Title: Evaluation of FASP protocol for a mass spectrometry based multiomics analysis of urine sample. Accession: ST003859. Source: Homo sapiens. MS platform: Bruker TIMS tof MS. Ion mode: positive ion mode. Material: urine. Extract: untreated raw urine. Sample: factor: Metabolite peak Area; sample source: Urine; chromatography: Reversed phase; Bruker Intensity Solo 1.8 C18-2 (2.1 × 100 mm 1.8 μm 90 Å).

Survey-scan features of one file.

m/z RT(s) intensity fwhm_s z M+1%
144.990 43 6.2e3 6 - -
70.979 43 6.2e3 6 - -
185.063 43 3.6e3 4 - -
55.956 43 3.4e3 4 - -
39.962 43 3.3e3 6 - -
81.959 43 3.3e3 4 - -
83.008 43 3.2e3 6 - -
65.982 43 3.1e3 4 - -
263.025 43 2.8e3 6 - -
262.028 43 2.8e3 6 - -
59.048 43 2.4e3 4 - -
81.017 43 2.4e3 5 - -
145.015 44 8.0e3 6 - -
215.917 44 2.1e3 6 - -
301.057 44 2.1e3 4 - -
40.987 44 2.1e3 6 - -
230.886 44 2.0e3 6 - -
130.039 44 1.9e3 6 - -
292.957 44 1.8e3 7 - -
244.018 44 7.1e3 5 - -
183.961 44 5.0e3 4 - -
184.958 44 4.3e3 5 1 16
313.917 44 3.7e3 5 - -
99.027 44 3.2e3 5 - -
428.893 44 3.1e3 5 1 31
301.033 44 2.9e3 4 - -
427.895 44 2.6e3 5 - -
274.969 44 2.6e3 6 - -
200.970 44 2.3e3 6 1 20
88.951 44 2.2e3 6 - -
216.947 45 8.7e3 6 1 19
261.027 45 8.4e3 6 - -
245.014 45 6.4e3 6 1 26
276.979 45 5.8e3 6 1 17
242.002 45 5.8e3 5 - -
426.894 45 5.4e3 5 - -
259.011 45 5.1e3 5 1 28
277.004 45 4.2e3 6 - -
234.958 45 3.8e3 6 - -
140.915 45 3.1e3 6 - -
